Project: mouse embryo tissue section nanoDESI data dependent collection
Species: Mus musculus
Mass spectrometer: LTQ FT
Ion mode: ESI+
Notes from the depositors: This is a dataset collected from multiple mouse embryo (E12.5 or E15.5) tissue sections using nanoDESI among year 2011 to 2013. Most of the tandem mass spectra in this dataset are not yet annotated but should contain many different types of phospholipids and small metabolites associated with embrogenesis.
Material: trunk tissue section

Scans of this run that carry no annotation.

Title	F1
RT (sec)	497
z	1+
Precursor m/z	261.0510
# Peak m/z	Height
112.9221	25
150.0446	13
186.0285	20
192.0903	3
199.0458	6
200.8750	72
201.8724	100
204.0009	4
224.0424	2

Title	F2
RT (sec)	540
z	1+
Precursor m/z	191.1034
# Peak m/z	Height
96.9579	3
114.9608	6
122.9853	10
145.1802	2
150.0579	16
173.0104	100
174.0608	39
175.0134	5

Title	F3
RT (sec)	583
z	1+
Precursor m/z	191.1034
# Peak m/z	Height
114.9560	2
122.9993	3
130.0966	4
145.1746	2
150.0416	16
172.9765	100
174.0120	72
175.0468	10

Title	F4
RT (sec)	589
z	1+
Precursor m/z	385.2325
# Peak m/z	Height
186.0363	17
222.0914	100
223.0183	39
230.0475	18
272.0172	56
273.0891	34
274.0886	23
287.1635	52
325.1256	22
326.0559	55
327.0912	45
366.0067	32
367.0882	33
368.0604	44

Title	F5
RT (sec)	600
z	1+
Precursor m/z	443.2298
# Peak m/z	Height
280.1434	2
296.1283	4
317.1018	3
369.0814	2
399.1624	100
400.1746	28
413.2171	13
414.2968	4
415.2749	5
427.2941	2

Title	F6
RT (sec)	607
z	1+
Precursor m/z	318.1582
# Peak m/z	Height
156.1355	6
166.9720	7
169.9352	38
185.9988	22
192.0197	6
201.9048	58
207.0795	9
228.0540	16
258.8341	30
274.0649	100
275.1340	17
288.1434	8
303.2029	13
304.2336	5

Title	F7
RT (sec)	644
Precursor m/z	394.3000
# Peak m/z	Height
186.0294	3
201.9454	21
207.0859	4
230.0531	6
246.0292	10
275.9771	3
277.9380	3
281.1459	100
282.1608	17
282.9614	3
318.0906	2
319.9399	10
333.0501	2
363.1425	3

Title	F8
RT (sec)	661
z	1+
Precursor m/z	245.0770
# Peak m/z	Height
112.9579	15
134.1334	4
176.0457	4
184.1160	2
184.8815	100
185.9468	88
187.0664	9
187.9940	3
208.0544	6
226.1846	3
227.1526	2

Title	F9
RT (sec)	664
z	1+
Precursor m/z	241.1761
# Peak m/z	Height
112.9592	94
114.9283	32
166.0272	52
180.0940	41
181.1012	100
182.0520	54
196.1786	41
197.0000	4
209.1039	30
222.0218	39
223.1375	8
224.1393	21

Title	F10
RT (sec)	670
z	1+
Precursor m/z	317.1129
# Peak m/z	Height
156.0723	8
167.0050	5
169.9176	61
185.9975	31
192.0736	7
200.0926	4
201.9153	77
207.0256	10
228.0610	16
258.9602	36
274.0763	100
275.1190	24
288.1509	10
303.1704	16

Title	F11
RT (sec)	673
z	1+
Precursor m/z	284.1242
# Peak m/z	Height
112.9366	22
152.0220	19
166.0045	53
166.9455	69
186.0372	29
207.0858	21
208.0308	14
209.0485	17
210.0496	26
224.9835	100
226.0171	42
245.9691	47
248.0788	18
251.1965	16

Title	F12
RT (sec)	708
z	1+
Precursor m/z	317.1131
# Peak m/z	Height
156.0973	2
167.0035	3
169.9233	75
185.9751	20
202.0123	16
204.0025	3
228.0656	11
256.0433	4
258.8989	16
274.0622	100
288.1872	9
299.0897	2
303.1851	12

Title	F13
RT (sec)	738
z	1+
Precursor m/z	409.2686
# Peak m/z	Height
201.9783	95
246.0043	88
275.8817	32
280.1424	33
292.0386	34
296.1448	100
297.0713	84
298.0129	53
333.0739	41
335.1660	52
335.9619	31
349.0791	62
351.1378	40
377.2588	42

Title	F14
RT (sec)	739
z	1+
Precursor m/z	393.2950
# Peak m/z	Height
201.9880	7
207.1291	4
223.1066	3
246.0383	12
262.0270	3
275.9200	6
278.0125	4
280.0390	15
281.1685	100
282.1836	18
316.9793	3
319.9620	5
333.0497	3
335.0728	5

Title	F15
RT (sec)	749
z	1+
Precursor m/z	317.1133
# Peak m/z	Height
156.1342	6
169.9369	97
182.0475	4
186.0080	27
201.9648	22
204.0404	5
228.0734	16
248.8892	5
258.1171	4
258.8886	15
274.0702	100
288.2097	8
302.2263	4
303.1812	12

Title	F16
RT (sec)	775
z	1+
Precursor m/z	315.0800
# Peak m/z	Height
135.0551	21
176.1352	9
184.0947	31
201.9756	100
203.9201	14
246.0545	9
246.8598	34
255.1167	35
256.8182	4

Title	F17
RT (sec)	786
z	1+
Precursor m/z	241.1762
# Peak m/z	Height
112.9791	50
114.9641	28
164.0909	7
165.9942	49
177.0936	9
180.0483	36
181.0716	100
182.0614	33
196.1662	19
208.1409	12
209.0892	17
221.9902	16
223.0969	15
224.1808	14

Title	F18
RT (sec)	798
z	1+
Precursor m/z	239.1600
# Peak m/z	Height
112.8985	67
123.0913	11
151.1822	13
166.0482	8
177.0254	100
179.0464	7
180.0906	45
180.9762	32
193.0909	4
195.0433	23
207.1806	31
220.0500	19
221.1455	19
221.9725	35

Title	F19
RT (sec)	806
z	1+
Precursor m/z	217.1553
# Peak m/z	Height
96.0000	5
156.9592	93
198.1857	100
199.2200	26

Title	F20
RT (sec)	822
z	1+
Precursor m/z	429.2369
# Peak m/z	Height
297.0786	26
304.1034	23
311.2282	30
312.9613	45
313.9943	23
317.1539	50
317.9456	53
355.0341	37
356.0362	26
361.1812	19
361.9557	28
370.0527	30
370.9682	100
372.0077	41

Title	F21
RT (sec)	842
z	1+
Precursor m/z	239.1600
# Peak m/z	Height
111.0909	2
112.9737	33
166.0933	11
176.9535	100
180.0310	30
180.9593	13
182.0476	4
195.0802	22
207.1841	17
220.0606	14
221.1356	10
221.9707	21

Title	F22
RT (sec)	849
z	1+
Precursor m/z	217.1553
# Peak m/z	Height
85.0491	9
96.0439	12
97.0909	5
135.0455	9
156.9487	100
198.1844	92
199.1386	32

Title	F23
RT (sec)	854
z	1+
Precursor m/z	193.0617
# Peak m/z	Height
63.0165	3
118.1242	5
133.9519	7
134.9602	31
147.0912	2
149.0873	3
150.0661	9
173.9625	100
174.9283	24
176.0946	4
176.9828	2

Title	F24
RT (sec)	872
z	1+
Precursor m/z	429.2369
# Peak m/z	Height
207.0764	22
296.1336	24
304.0680	36
312.9737	41
313.9259	37
317.0793	49
317.9780	58
353.9893	27
354.9573	30
355.9016	25
357.0664	43
371.1517	100
371.9429	41
373.1936	24

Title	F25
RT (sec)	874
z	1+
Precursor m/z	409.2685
# Peak m/z	Height
201.9297	44
245.9815	36
267.1107	21
281.2013	20
281.9232	17
295.0497	20
297.0863	34
298.0261	100
306.1848	17
333.9384	18
349.0466	14
350.9739	46
377.3731	30
391.3668	12

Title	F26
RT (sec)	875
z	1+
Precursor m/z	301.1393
# Peak m/z	Height
140.1178	63
154.0901	60
167.0113	25
170.0171	32
185.9904	47
187.9915	26
212.0797	35
240.1945	65
242.0274	28
242.9435	36
245.1229	100
255.1792	27
271.1846	22
272.1169	54

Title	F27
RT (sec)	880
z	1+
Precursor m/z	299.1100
# Peak m/z	Height
104.1375	22
165.9861	6
167.0168	5
186.0685	46
210.9678	69
212.1454	6
224.9931	24
230.0350	3
239.0743	25
240.1328	3
261.9877	3
266.2108	4
271.0401	100
272.1110	10

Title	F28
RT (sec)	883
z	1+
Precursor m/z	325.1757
# Peak m/z	Height
170.0468	9
177.0886	49
178.0350	23
186.1393	82
192.0320	35
208.0940	28
213.0038	14
214.0570	100
249.2232	21
265.1536	43
267.0016	13
280.1786	12
293.2649	21
307.1382	9

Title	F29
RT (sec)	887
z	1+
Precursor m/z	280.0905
# Peak m/z	Height
104.0785	94
151.0264	3
154.1056	12
167.0077	8
205.0309	13
220.9787	100
261.2337	3

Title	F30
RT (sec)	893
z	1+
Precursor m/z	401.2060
# Peak m/z	Height
210.0473	2
276.0087	2
288.0811	11
289.0646	4
311.2852	100
341.2402	10
342.1056	4
343.0818	4
369.2571	4
382.2799	3
383.1440	4

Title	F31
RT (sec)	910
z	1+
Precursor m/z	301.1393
# Peak m/z	Height
112.9581	15
140.0944	97
154.0887	28
166.0087	30
166.9905	100
169.0029	14
170.0491	22
186.0078	53
226.0498	20
240.1840	17
242.0520	17
242.9680	78
245.1309	19
272.1667	31

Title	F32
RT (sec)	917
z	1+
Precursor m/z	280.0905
# Peak m/z	Height
104.0594	96
150.1359	2
151.0867	3
154.1056	10
166.9914	11
204.9640	13
220.9969	100
247.1362	2

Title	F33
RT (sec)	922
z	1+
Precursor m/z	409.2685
# Peak m/z	Height
142.0439	29
202.0530	26
211.0862	19
227.1648	21
228.0600	21
297.0910	62
297.9858	55
321.2242	24
348.0839	25
348.8017	27
351.2421	96
351.8845	23
377.3665	100
391.2762	28

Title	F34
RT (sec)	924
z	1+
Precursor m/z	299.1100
# Peak m/z	Height
104.0313	28
166.0435	10
167.0217	7
181.9427	3
185.9559	51
187.1033	4
210.9858	74
225.1431	21
230.0821	3
239.0918	36
240.0901	5
266.1897	4
271.0473	100
272.1410	8

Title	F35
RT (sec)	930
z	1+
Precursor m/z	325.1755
# Peak m/z	Height
176.1408	21
177.0842	33
178.0636	29
186.1525	100
192.0754	34
208.0816	15
214.0982	98
249.2340	45
265.1350	55
266.1355	30
267.0049	28
292.1898	17
293.2654	41
307.3012	24

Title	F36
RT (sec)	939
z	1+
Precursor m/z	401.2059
# Peak m/z	Height
210.0883	3
288.0427	16
289.0450	5
311.3054	100
312.3751	9
341.2820	17
342.1447	7
343.0919	2
382.2720	4
383.1624	6
384.0028	2

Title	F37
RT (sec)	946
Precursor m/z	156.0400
# Peak m/z	Height
71.0403	2
74.0527	18
85.0752	4
96.8682	6
110.0249	30
111.9640	100
129.9010	5
136.9688	13
137.9350	13

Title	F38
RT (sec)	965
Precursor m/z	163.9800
# Peak m/z	Height
60.0559	23
85.0554	29
103.0632	31
104.0884	22
105.0994	2
119.9355	100
120.9069	51

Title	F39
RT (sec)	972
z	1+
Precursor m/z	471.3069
# Peak m/z	Height
227.1409	100
228.1732	5
267.1643	55
329.2770	5
330.2648	12
339.0873	5
340.0027	5
359.1345	3
361.1332	3
413.1684	22
439.3611	11
453.2361	9

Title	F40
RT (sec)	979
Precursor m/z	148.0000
# Peak m/z	Height
129.0428	12
130.0029	100
130.9234	31

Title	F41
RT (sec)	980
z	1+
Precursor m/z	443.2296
# Peak m/z	Height
399.1623	100
400.1497	32
401.1650	5
413.1948	14
414.1776	4
415.2833	6
427.3231	2

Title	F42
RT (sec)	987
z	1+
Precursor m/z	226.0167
# Peak m/z	Height
99.0033	5
112.8484	100
114.9551	8
148.0784	6
155.1433	7
162.0517	6
166.0885	5
166.9982	99
168.1130	8
193.0298	11
194.1161	32
206.9997	32
208.0760	23
209.1114	10

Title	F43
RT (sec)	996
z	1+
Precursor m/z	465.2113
# Peak m/z	Height
246.0000	2
296.1249	6
317.0024	4
317.9572	2
333.0269	5
338.2561	3
349.0406	7
354.0938	3
397.2000	100
398.2116	38
405.1884	3
421.1547	30
422.3050	16
433.2613	4

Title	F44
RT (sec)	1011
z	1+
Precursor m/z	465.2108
# Peak m/z	Height
280.1631	2
296.0354	2
397.2051	100
398.3137	30
421.1813	36
422.2080	11

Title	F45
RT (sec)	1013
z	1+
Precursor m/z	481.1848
# Peak m/z	Height
296.2238	10
333.0371	100
334.0481	16
348.9938	20
369.1495	21
409.0473	18
410.2262	11
448.3168	35
449.2374	66
450.3190	10
451.4100	12
452.4889	20
462.2667	15
463.2058	67

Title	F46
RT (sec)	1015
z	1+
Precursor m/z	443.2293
# Peak m/z	Height
399.1452	100
400.1751	27
401.1687	4
413.1697	13
414.1660	4
415.1933	7
427.2141	2

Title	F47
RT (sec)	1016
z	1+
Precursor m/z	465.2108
# Peak m/z	Height
296.0473	2
349.1527	3
397.2151	100
398.1888	30
399.2095	4
421.1672	35
422.1239	11

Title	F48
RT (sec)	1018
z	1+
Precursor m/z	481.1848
# Peak m/z	Height
226.9963	29
376.1002	25
393.1402	24
408.9216	26
421.8955	35
423.2174	53
449.2811	100
450.5242	43
451.2785	75
452.1138	46
463.2287	44
464.2752	67
465.2764	31
467.4420	28

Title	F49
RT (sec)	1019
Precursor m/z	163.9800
# Peak m/z	Height
85.0660	21
102.1000	3
103.0352	26
103.9861	18
119.9416	100

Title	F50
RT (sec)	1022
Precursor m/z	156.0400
# Peak m/z	Height
71.0553	2
74.0492	18
96.8574	5
110.0134	11
111.9881	100
113.0673	2
123.0315	10
129.9257	5
136.9937	21
137.9532	31

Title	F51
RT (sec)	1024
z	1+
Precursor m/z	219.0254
# Peak m/z	Height
85.0519	14
140.1282	16
150.0909	2
151.0430	5
156.8820	100
159.0819	59
200.1380	5
201.2228	6

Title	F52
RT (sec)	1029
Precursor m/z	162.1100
# Peak m/z	Height
60.0468	100
101.0803	8
102.0462	29
103.0746	83
130.0315	17

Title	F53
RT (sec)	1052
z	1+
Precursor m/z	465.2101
# Peak m/z	Height
397.2319	100
398.3388	32
399.2879	5
421.3178	34
422.2178	9
433.3484	5
435.2937	3

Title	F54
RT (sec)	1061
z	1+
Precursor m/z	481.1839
# Peak m/z	Height
364.3668	16
406.3146	25
407.4974	17
413.3790	26
435.2271	25
437.3782	43
449.3827	100
450.3489	49
451.2739	80
452.2666	20
453.3805	44
463.4941	60
464.4337	33
465.2965	41

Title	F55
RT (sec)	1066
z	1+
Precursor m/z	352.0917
# Peak m/z	Height
241.2324	4
273.0586	18
275.0583	34
292.3640	6
309.1720	11
319.2160	35
320.2684	5
321.3180	10
324.1370	3
333.2788	14
334.1864	100
335.1742	18

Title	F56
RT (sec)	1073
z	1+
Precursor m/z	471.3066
# Peak m/z	Height
227.0291	100
228.0414	4
267.1493	52
413.2484	12
439.3154	11

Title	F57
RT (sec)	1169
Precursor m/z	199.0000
# Peak m/z	Height
121.0271	45
137.0721	20
137.9776	100
139.0452	7
141.0938	5
167.0969	14
168.9591	6
180.0963	4
181.0835	19

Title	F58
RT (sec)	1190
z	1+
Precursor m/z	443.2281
# Peak m/z	Height
399.2100	100
400.1855	24
413.1695	12
414.1793	3
415.1712	5
427.3050	2

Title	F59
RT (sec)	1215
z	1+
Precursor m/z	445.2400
# Peak m/z	Height
399.1985	12
400.1673	100
401.1808	16
414.1542	13
415.1870	3
416.1585	6
428.3013	2

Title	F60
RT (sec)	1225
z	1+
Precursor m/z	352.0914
# Peak m/z	Height
275.0547	2
289.1824	3
292.2313	3
309.1761	10
319.1851	11
320.2115	4
324.1926	11
325.1356	2
333.2069	7
334.1034	100
335.1751	15

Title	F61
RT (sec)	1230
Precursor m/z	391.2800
# Peak m/z	Height
149.0909	3
317.2266	5
331.2279	6
346.2443	8
347.2278	5
358.2165	29
359.2411	100
360.3088	16
361.1936	19
372.2848	11
373.2630	55
374.1571	25
